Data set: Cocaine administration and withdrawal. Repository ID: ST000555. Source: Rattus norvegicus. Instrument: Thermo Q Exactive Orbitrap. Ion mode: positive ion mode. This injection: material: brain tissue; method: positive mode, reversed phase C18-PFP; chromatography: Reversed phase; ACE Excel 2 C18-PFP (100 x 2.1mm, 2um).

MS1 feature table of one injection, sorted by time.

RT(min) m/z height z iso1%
3.03 906.8 3.8e4 1 62
3.03 627.8 3.7e4 - -
3.03 576.3 3.4e4 - -
3.03 710.6 2.9e4 - -
3.03 767.2 1.3e5 - -
3.03 673.8 8.0e4 1 57
3.03 692.4 6.3e4 - -
3.03 692.9 6.2e4 - -
3.03 720.3 4.2e4 - -
3.03 569.0 3.5e4 - -
3.03 756.2 3.1e4 - -
3.03 781.1 3.1e4 - -
3.03 616.4 2.9e4 - -
3.04 603.6 1.2e5 - -
3.04 897.6 7.1e4 - -
3.04 861.3 4.4e4 - -
3.04 763.2 4.1e4 1 72
3.04 972.2 4.0e4 - -
3.04 553.9 3.6e4 - -
3.04 629.4 3.4e4 - -
3.04 571.3 2.7e4 - -
3.05 959.7 9.3e4 - -
3.05 770.3 9.2e4 - -
3.05 346.2 7.5e4 - -
3.05 743.2 7.1e4 - -
3.05 809.7 6.4e4 - -
3.05 713.0 5.5e4 - -
3.05 347.2 5.4e4 - -
3.05 931.8 4.7e4 - -
3.05 642.4 3.8e4 - -
3.05 225.2 3.6e4 - -
3.05 687.4 3.4e4 - -
3.05 349.2 3.4e4 - -
3.05 717.8 3.3e4 - -
3.05 551.1 3.2e4 - -
3.05 629.8 3.2e4 - -
3.05 759.0 3.1e4 - -
3.05 647.4 2.9e4 - -
3.05 732.0 2.9e4 - -
3.05 717.0 2.8e4 - -
3.05 229.2 2.6e4 - -
3.05 571.7 2.6e4 - -
3.05 548.5 9.4e4 1 31
3.05 211.2 6.0e4 - -
3.05 836.2 5.9e4 1 55
3.05 358.2 5.2e4 - -
3.05 205.0 4.4e4 - -
3.05 720.7 4.1e4 - -
3.05 678.5 4.0e4 - -
3.05 778.2 3.4e4 - -
3.05 657.6 3.0e4 - -
3.05 693.6 3.0e4 - -
3.05 867.1 2.9e4 - -
3.05 834.6 2.8e4 - -
3.06 854.6 7.3e4 - -
3.06 799.8 5.6e4 - -
3.06 768.9 5.3e4 - -
3.06 980.5 4.4e4 - -
3.06 777.8 4.3e4 - -
3.06 707.8 4.2e4 - -
3.06 274.2 4.2e4 - -
3.06 719.8 3.9e4 - -
3.06 973.5 3.3e4 1 68
3.06 792.1 3.3e4 - -
3.06 782.2 3.0e4 - -
3.06 697.5 3.0e4 - -
3.06 653.0 2.9e4 - -
3.06 819.0 2.9e4 - -
3.06 902.0 2.9e4 - -
3.06 523.2 2.9e4 - -
3.07 784.2 8.4e4 - -
3.07 811.1 7.7e4 - -
3.07 719.4 6.8e4 - -
3.07 780.3 4.8e4 - -
3.07 649.0 4.0e4 - -
3.07 844.8 3.2e4 - -
3.07 839.4 3.0e4 - -
3.07 718.4 3.0e4 - -
3.07 206.4 2.8e4 - -
3.07 641.6 7.9e4 - -
3.07 931.3 6.7e4 - -
3.07 550.3 4.6e4 - -
3.07 738.0 4.0e4 - -
3.08 788.3 7.7e4 1 78
3.08 822.4 4.3e4 1 61
3.08 750.1 3.2e4 - -
3.08 677.4 2.8e4 - -
3.08 579.4 2.8e4 - -
3.08 628.5 2.8e4 - -
3.09 795.1 5.6e4 - -
3.09 821.4 4.6e4 - -
3.09 659.6 3.4e4 - -
3.09 332.2 3.3e4 - -
3.09 473.5 3.0e4 - -
3.09 826.4 2.8e4 - -
3.09 621.8 2.7e4 - -
3.09 348.3 1.2e5 - -
3.09 741.9 8.6e4 - -
3.09 774.7 7.6e4 1 65
3.09 829.9 5.2e4 - -
3.09 481.4 4.3e4 - -
3.09 459.3 4.2e4 1 29
3.09 738.5 3.9e4 - -
3.09 411.4 3.9e4 - -
3.09 675.2 3.2e4 - -
3.09 710.1 2.7e4 - -
3.10 818.4 7.0e4 - -
3.10 760.8 6.2e4 - -
3.10 608.7 6.0e4 - -
3.10 771.6 5.1e4 - -
3.10 623.0 4.5e4 - -
3.10 621.2 3.9e4 - -
3.10 801.3 3.3e4 - -
3.10 858.5 3.1e4 - -
3.11 813.0 1.2e5 - -
3.11 817.0 5.1e4 - -
3.11 352.3 4.7e4 - -
3.11 683.4 3.6e4 - -
3.11 996.7 3.3e4 1 70
3.11 660.0 3.2e4 - -
3.11 829.4 7.4e4 - -
3.11 711.4 7.3e4 1 31
3.11 702.2 6.9e4 - -
3.11 763.5 5.9e4 - -
3.11 746.2 5.1e4 1 53
3.11 753.1 4.9e4 - -
3.11 777.1 4.5e4 - -
3.11 853.7 4.5e4 - -
3.11 765.9 3.5e4 - -
3.11 831.1 3.3e4 1 71
3.11 779.0 3.2e4 - -
3.11 833.6 3.1e4 - -
3.11 783.3 2.9e4 - -
3.12 828.9 7.8e4 - -
3.12 774.1 7.1e4 1 69
3.12 619.6 3.7e4 - -
3.12 734.5 3.6e4 - -
3.12 864.0 3.0e4 - -
3.13 378.1 8.2e4 - -
3.13 773.2 7.6e4 - -
3.13 726.8 7.5e4 1 41
3.13 827.8 6.6e4 - -
3.13 759.6 6.3e4 - -
3.13 567.7 5.5e4 - -
3.13 835.6 4.3e4 1 82
3.13 636.9 4.3e4 - -
3.13 604.1 4.2e4 1 53
3.13 155.2 4.1e4 - -
3.13 784.8 3.7e4 - -
3.13 568.5 3.4e4 - -
3.13 663.9 3.4e4 - -
3.13 745.7 3.3e4 - -
3.13 632.5 3.3e4 - -
3.13 895.6 3.2e4 - -
3.13 779.6 3.2e4 - -
3.13 885.4 2.7e4 - -
3.13 860.2 2.7e4 - -
3.13 798.7 1.2e5 - -
3.13 855.1 8.0e4 - -
3.13 684.3 7.3e4 1 32
3.13 639.0 6.6e4 - -
3.13 751.6 5.8e4 - -
3.13 828.4 4.9e4 - -
3.13 764.4 4.9e4 - -
3.13 969.4 4.2e4 - -
3.13 608.1 3.9e4 - -
3.13 834.6 3.7e4 - -
3.13 994.0 3.6e4 - -
3.13 881.6 3.6e4 - -
3.13 645.7 3.5e4 - -
3.13 805.8 3.2e4 - -
3.13 859.6 3.2e4 - -
3.13 861.1 3.0e4 - -
3.13 861.7 2.8e4 - -
3.13 656.9 2.7e4 - -
3.14 449.4 1.1e5 - -
3.14 649.1 1.1e5 - -
3.14 455.0 9.8e4 - -
3.14 156.1 8.6e4 - -
3.14 823.0 7.5e4 - -
3.14 533.0 6.1e4 - -
3.14 663.2 5.7e4 - -
3.14 692.3 5.5e4 - -
3.14 925.8 4.1e4 - -
3.14 850.6 4.0e4 - -
3.14 966.1 3.8e4 - -
3.14 298.1 3.8e4 - -
3.14 892.8 3.7e4 - -
3.14 968.6 3.7e4 - -
3.14 992.1 3.3e4 - -
3.14 825.8 3.2e4 - -
3.14 962.5 3.0e4 - -
3.14 884.8 2.9e4 - -
3.14 876.8 2.9e4 - -
3.14 900.5 2.9e4 - -
3.14 283.2 2.8e4 - -
3.14 853.1 2.7e4 - -
3.15 171.0 1.1e5 - -
3.15 659.5 1.0e5 1 59
3.15 138.2 1.0e5 - -
3.15 795.7 1.0e5 - -
3.15 449.9 9.7e4 - -
3.15 890.1 7.2e4 1 28
3.15 993.3 5.9e4 1 39
3.15 569.0 5.4e4 - -
3.15 793.3 4.8e4 - -
3.15 348.2 4.5e4 - -
3.15 754.9 3.9e4 1 71
3.15 957.2 3.4e4 - -
3.15 733.3 3.2e4 - -
3.15 694.9 3.2e4 - -
3.15 820.4 2.9e4 - -
3.15 714.8 2.9e4 - -
3.15 826.7 2.9e4 - -
3.15 973.5 2.8e4 - -
3.15 289.1 2.6e4 - -
3.15 564.1 5.4e4 - -
3.15 895.0 4.4e4 1 54
3.15 781.8 3.4e4 - -
3.15 506.1 3.2e4 - -
3.15 780.0 2.9e4 - -
3.15 879.5 2.8e4 - -
3.15 347.2 2.7e4 - -
3.15 932.9 2.7e4 - -
3.15 689.0 2.6e4 - -
3.16 606.1 1.1e5 - -
3.16 716.3 6.7e4 - -
3.16 748.7 6.4e4 - -
3.16 707.7 5.7e4 1 53
3.16 346.2 4.2e4 - -
3.16 597.2 4.0e4 - -
3.16 715.9 3.8e4 - -
3.16 782.8 3.4e4 - -
3.16 783.8 3.3e4 - -
3.16 304.0 3.2e4 - -
3.16 894.6 3.0e4 - -
3.17 561.6 6.4e4 - -
3.17 188.0 4.6e4 - -
3.17 582.5 3.8e4 - -
3.17 615.1 3.5e4 1 49
3.17 143.2 3.5e4 - -
3.17 728.6 3.4e4 - -
3.17 970.5 2.9e4 - -
3.17 176.1 2.8e4 - -
3.17 592.6 2.7e4 - -
3.17 959.6 1.2e5 - -
3.17 841.5 5.7e4 1 26
3.17 753.7 5.6e4 1 53
3.17 594.3 5.5e4 1 41
3.17 172.2 4.5e4 - -
3.17 442.2 3.6e4 - -
3.17 307.4 3.5e4 - -
3.17 584.5 3.5e4 - -
3.17 678.6 3.3e4 - -
3.17 868.6 2.9e4 - -
3.17 779.1 2.8e4 - -
3.18 736.6 7.7e4 1 28
3.18 961.0 3.8e4 - -
3.18 982.0 3.6e4 - -
3.18 277.2 2.8e4 - -
3.18 577.6 2.6e4 - -
3.19 769.4 1.2e5 - -
3.19 228.1 4.3e4 - -
3.19 826.4 4.3e4 - -
3.19 661.2 3.6e4 - -
3.19 804.7 3.5e4 - -
3.20 359.3 4.3e4 - -
3.20 216.2 3.5e4 - -
3.20 623.3 2.6e4 - -
3.20 901.7 1.0e5 - -
3.20 815.7 4.9e4 - -
3.20 525.5 4.8e4 1 28
3.20 791.8 4.6e4 - -
3.20 881.0 4.1e4 - -
3.20 503.3 3.1e4 - -
3.21 587.9 9.5e4 - -
3.22 785.3 9.8e4 1 35
3.22 583.3 7.7e4 - -
3.22 621.3 2.8e4 - -
3.22 762.9 1.1e5 1 49
3.22 159.1 9.7e4 - -
3.22 770.8 7.6e4 1 34
3.22 241.1 4.8e4 - -
3.22 362.2 4.4e4 1 30
3.22 361.1 3.5e4 - -
3.22 616.6 3.4e4 - -
3.22 905.9 3.1e4 - -
3.22 878.2 2.8e4 - -
3.22 611.8 2.8e4 - -
3.23 218.9 7.5e4 - -
3.23 698.1 5.7e4 1 45
3.23 923.7 5.5e4 1 33
3.23 250.2 4.4e4 - -
3.23 723.4 4.1e4 - -
3.23 313.2 3.7e4 - -
3.23 904.4 3.5e4 1 92
3.23 232.1 3.4e4 - -
3.23 897.7 3.1e4 - -
3.23 939.3 2.8e4 1 57
3.24 729.4 5.2e4 - -
3.24 174.1 3.5e4 - -
3.24 672.3 3.0e4 - -
3.24 968.9 2.9e4 - -
3.24 710.4 2.9e4 - -
3.24 762.1 2.8e4 - -
3.24 496.3 5.4e4 - -
3.24 714.7 4.1e4 - -
3.24 816.4 3.2e4 - -
3.25 669.1 3.8e4 - -
3.25 892.3 2.7e4 - -
3.25 747.1 2.7e4 - -
3.26 315.2 7.7e4 - -
3.26 718.5 7.2e4 - -
3.26 727.1 5.1e4 - -
3.26 813.4 4.1e4 1 37
3.26 750.2 4.1e4 - -
3.26 316.2 4.0e4 - -
3.26 664.3 3.8e4 - -
3.27 994.9 6.4e4 1 42
3.27 162.0 4.7e4 - -
3.27 638.5 3.9e4 1 51
3.27 94.7 3.0e4 - -
3.27 550.2 2.8e4 1 41
3.27 860.6 3.9e4 - -
3.27 334.1 3.4e4 - -
3.27 328.2 2.9e4 - -
3.27 296.2 2.9e4 - -
3.28 194.1 5.9e4 - -
3.29 759.2 6.1e4 1 24
3.29 764.3 4.8e4 - -
3.29 547.0 4.6e4 - -
3.29 177.0 3.5e4 - -
3.30 740.9 6.6e4 - -
3.30 741.7 6.3e4 - -
3.30 192.1 6.2e4 - -
3.30 209.0 3.5e4 - -
3.30 798.1 7.8e4 1 27
3.30 248.1 6.3e4 - -
3.30 569.4 4.5e4 1 37
3.30 759.7 4.3e4 - -
3.30 743.8 3.8e4 - -
3.30 291.2 2.7e4 - -
3.31 775.2 2.7e4 - -
3.32 462.4 7.4e4 - -
3.32 463.4 4.9e4 1 48
3.32 158.2 2.6e4 - -
3.32 794.0 3.8e4 - -
3.32 753.3 3.5e4 1 70
3.32 651.1 2.7e4 - -
3.33 782.1 5.1e4 - -
3.33 635.8 4.4e4 - -
3.33 794.8 4.1e4 - -
3.33 845.9 3.7e4 - -
3.33 442.2 2.9e4 - -
3.33 648.3 2.7e4 1 58
3.34 214.0 1.0e5 - -
3.34 782.5 7.1e4 1 26
3.34 635.4 3.5e4 - -
3.34 795.3 2.8e4 - -
3.34 924.5 8.9e4 - -
3.34 876.1 8.8e4 - -
3.34 702.4 7.4e4 - -
3.34 813.8 5.7e4 1 28
3.34 967.7 3.3e4 - -
3.34 123.1 2.7e4 - -
3.35 702.8 1.0e5 - -
3.35 924.7 7.6e4 - -
3.35 700.9 7.2e4 - -
3.35 173.0 6.0e4 - -
3.35 707.4 5.8e4 - -
3.35 682.2 5.1e4 1 43
3.35 301.1 4.6e4 - -
3.35 350.3 3.7e4 - -
3.35 303.2 2.6e4 - -
3.36 197.1 1.0e5 - -
3.36 707.8 5.8e4 - -
3.36 594.2 4.1e4 1 35
3.36 707.0 3.7e4 - -
3.36 717.9 2.9e4 - -
3.37 645.2 7.9e4 1 18
3.37 753.0 5.1e4 - -
3.37 859.5 4.8e4 1 70
3.37 280.2 3.8e4 - -
3.37 949.4 3.6e4 - -
3.37 841.0 2.8e4 - -
3.38 187.0 7.8e4 - -
3.38 896.0 5.3e4 1 34
3.38 948.3 3.7e4 - -
3.38 828.0 3.6e4 - -
3.38 175.0 3.6e4 - -
3.38 378.0 3.2e4 - -
3.38 791.1 5.0e4 - -
3.38 828.4 4.8e4 - -
3.38 758.6 2.9e4 - -
3.39 313.3 1.2e5 1 26
3.39 996.6 2.9e4 - -
3.39 125.2 2.8e4 - -
3.39 613.5 2.8e4 - -
3.40 791.7 4.5e4 1 42
3.40 757.4 3.1e4 - -
